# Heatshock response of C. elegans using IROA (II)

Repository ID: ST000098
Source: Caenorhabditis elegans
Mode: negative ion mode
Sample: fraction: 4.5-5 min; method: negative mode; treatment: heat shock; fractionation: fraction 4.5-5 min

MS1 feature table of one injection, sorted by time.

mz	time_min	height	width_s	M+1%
112.9689	0.04	2.7e4	3	-
113.0028	0.04	2.6e4	4	-
190.9363	0.05	3.1e4	13	-
375.8765	0.05	2.4e4	4	-
276.8953	0.05	2.2e4	5	-
91.0124	0.07	3.8e4	21	-
250.9638	0.07	2.1e4	5	-
146.0243	0.09	2.3e4	32	-
398.9107	0.09	2.2e4	14	-
504.8639	0.12	2.2e4	6	-
618.8498	0.14	2.1e4	26	-
476.8583	0.15	2.0e4	5	-
142.9746	0.17	2.1e4	25	-
209.9345	0.21	2.1e4	11	-
437.8123	0.23	2.1e4	5	-
112.9989	0.25	1.0e5	6	-
174.9334	0.25	8.1e4	19	-
262.9532	0.25	2.2e4	21	-
185.1175	0.27	2.2e4	19	-
257.9127	0.27	2.2e4	21	-
375.8766	0.27	2.1e4	8	-
112.0153	0.29	2.0e4	38	-
90.9962	0.31	3.0e4	7	-
305.8597	0.31	2.2e4	13	-
112.9990	0.33	1.6e5	6	-
174.9422	0.33	3.1e4	37	-
103.0040	0.33	2.1e4	24	-
272.7968	0.35	2.4e4	14	-
322.9278	0.35	2.4e4	23	-
119.9466	0.39	2.3e4	21	-
288.9517	0.41	3.1e4	37	-
328.8793	0.41	2.0e4	13	-
194.8918	0.43	2.7e4	18	-
187.8882	0.45	2.6e4	38	-
130.8747	0.45	2.5e4	26	-
556.8794	0.45	2.4e4	21	-
326.8288	0.45	2.2e4	20	-
174.8284	0.47	2.6e4	25	-
144.9914	0.47	2.1e4	20	-
353.8947	0.49	2.2e4	20	-
185.1176	0.49	2.1e4	13	-
112.9819	0.51	1.1e5	14	-
242.9552	0.53	2.2e4	18	-
196.8843	0.55	2.3e4	9	-
173.0450	0.57	2.2e4	33	-
112.9911	0.59	5.7e4	26	-
90.9957	0.59	3.1e4	14	-
194.8918	0.65	2.8e4	6	-
165.0552	0.65	2.1e4	11	-
112.9819	0.67	1.1e5	15	-
215.8677	0.71	4.1e5	5	-
217.8648	0.71	2.4e5	5	-
216.9365	0.71	1.2e5	8	-
225.8966	0.73	6.5e5	5	-
180.8615	0.73	6.4e5	5	-
197.9017	0.73	5.8e5	5	-
178.8644	0.73	5.6e5	5	-
262.9360	0.73	5.4e5	5	-
170.8327	0.73	4.9e5	5	-
146.9006	0.73	4.3e5	5	-
330.9235	0.73	4.3e5	5	-
148.9492	0.73	4.2e5	5	-
392.8943	0.73	3.9e5	5	-
168.8357	0.73	3.5e5	5	-
188.8932	0.73	3.3e5	5	-
502.8565	0.73	3.0e5	5	-
172.8295	0.73	2.7e5	5	-
190.8904	0.73	2.7e5	5	-
308.9055	0.73	2.6e5	5	-
275.9051	0.73	2.6e5	5	-
460.8812	0.73	2.6e5	5	-
138.8687	0.73	2.3e5	5	-
182.8590	0.73	2.3e5	5	-
227.8936	0.73	2.3e5	5	-
150.9465	0.73	1.9e5	5	-
115.9205	0.73	1.9e5	5	-
278.9064	0.73	1.9e5	5	-
199.8987	0.73	1.8e5	3	-
386.9383	0.73	1.8e5	7	-
140.8678	0.73	1.6e5	5	-
138.8706	0.73	1.6e5	5	-
476.8578	0.73	1.6e5	5	-
222.8984	0.73	1.4e5	5	-
192.8893	0.73	1.3e5	5	-
218.9451	0.73	1.3e5	5	-
450.8421	0.73	1.3e5	5	-
118.9659	0.73	1.2e5	9	-
184.8572	0.73	1.2e5	5	-
123.9016	0.73	1.2e5	6	-
294.8854	0.73	1.2e5	5	-
210.9493	0.73	1.1e5	5	-
102.9890	0.73	1.0e5	5	-
172.9291	0.73	1.0e5	6	-
182.9452	0.73	8.1e4	5	-
544.8438	0.73	6.0e4	6	-
318.8894	0.73	5.6e4	6	-
218.9337	0.73	5.0e4	5	-
144.0475	0.73	3.4e4	45	-
189.9309	0.75	5.9e5	6	-
144.9036	0.75	5.0e5	5	-
198.9220	0.75	4.1e5	6	-
440.8872	0.75	3.8e5	6	-
230.9550	0.75	3.4e5	6	-
424.9099	0.75	3.3e5	5	-
145.9413	0.75	3.3e5	6	-
156.9292	0.75	3.3e5	5	-
303.9112	0.75	2.6e5	6	-
328.8794	0.75	2.6e5	3	-
150.9824	0.75	2.5e5	5	-
200.9190	0.75	2.3e5	6	-
192.9281	0.75	1.9e5	6	-
110.9430	0.75	1.9e5	5	-
398.9107	0.75	1.8e5	5	-
148.8995	0.75	1.6e5	5	-
108.9887	0.75	1.4e5	6	-
282.9355	0.75	1.4e5	5	-
202.9177	0.75	1.4e5	5	-
316.8969	0.75	1.2e5	3	-
112.9399	0.75	1.0e5	5	-
254.9407	0.75	1.0e5	5	-
433.8695	0.75	9.9e4	5	-
266.9091	0.75	8.5e4	6	-
576.8605	0.75	7.5e4	6	-
306.9248	0.75	6.9e4	5	-
518.8295	0.75	5.9e4	5	-
387.8752	0.75	5.9e4	7	-
177.9516	0.75	5.3e4	6	-
343.8925	0.75	4.6e4	8	-
612.8318	0.75	4.3e4	7	-
268.9530	0.77	2.0e5	8	-
257.9182	0.77	1.4e5	5	-
336.9404	0.77	1.3e5	6	-
98.9073	0.77	1.2e5	5	-
260.9152	0.77	6.5e4	6	-
326.9027	0.79	6.5e5	6	-
362.9397	0.79	4.8e5	5	-
462.8779	0.79	4.5e5	6	-
446.9039	0.79	4.4e5	5	-
200.9646	0.79	2.9e5	8	-
194.9660	0.79	1.8e5	7	-
130.9572	0.81	5.2e5	6	-
296.8812	0.81	1.5e5	5	-
84.9908	0.81	1.3e5	5	-
310.9010	0.84	5.7e5	4	-
131.0822	0.84	4.3e5	7	-
170.9438	0.84	4.0e5	7	-
204.9559	0.84	3.8e5	6	-
78.9587	0.86	6.3e5	3	-
110.8989	0.86	5.7e5	3	-
131.0458	0.86	5.1e5	3	-
142.0180	0.86	5.1e5	4	-
141.0148	0.86	3.5e5	4	-
138.8597	0.86	2.6e5	4	-
233.0801	0.86	2.6e5	7	-
228.0827	0.86	2.2e5	4	-
222.0627	0.86	1.9e5	4	-
232.0769	0.86	1.5e5	7	-
148.9493	0.86	9.5e4	10	-
154.9183	0.88	6.5e5	5	-
217.0577	0.88	6.0e5	5	-
216.9275	0.88	5.3e5	4	-
172.0560	0.88	5.0e5	4	-
272.0063	0.88	4.4e5	4	-
228.0635	0.88	3.9e5	7	-
176.9354	0.88	3.8e5	4	-
150.0781	0.88	3.4e5	4	-
166.9238	0.88	3.3e5	15	-
147.0682	0.88	3.2e5	3	-
203.7984	0.88	3.1e5	4	-
216.9182	0.88	3.0e5	5	-
224.8028	0.88	2.7e5	12	-
142.9747	0.88	2.0e5	5	-
194.9364	0.88	1.7e5	4	-
126.8807	0.88	1.2e5	8	-
98.9743	0.88	1.1e5	4	-
294.0682	0.90	6.7e5	5	-
323.0000	0.90	6.7e5	4	-
356.9984	0.90	6.5e5	4	-
179.8399	0.90	6.2e5	4	-
181.8369	0.90	5.2e5	4	-
363.0186	0.90	4.8e5	4	-
321.9965	0.90	4.2e5	4	-
525.0703	0.90	3.4e5	3	-
356.9885	0.90	3.3e5	3	-
362.0151	0.90	3.1e5	4	-
358.0021	0.90	2.7e5	4	-
98.9563	0.90	2.7e5	9	-
257.0060	0.90	2.7e5	5	-
378.9803	0.90	2.2e5	6	-
363.0086	0.90	1.9e5	5	-
320.9931	0.90	1.9e5	4	-
324.9971	0.90	1.9e5	4	-
229.0111	0.90	1.7e5	6	-
323.9937	0.90	1.6e5	4	-
191.0191	0.90	1.6e5	6	-
183.8340	0.90	1.6e5	4	-
385.0006	0.90	1.4e5	4	-
201.0705	0.90	1.3e5	5	-
147.0295	0.90	1.3e5	7	-
142.9982	0.90	1.2e5	6	-
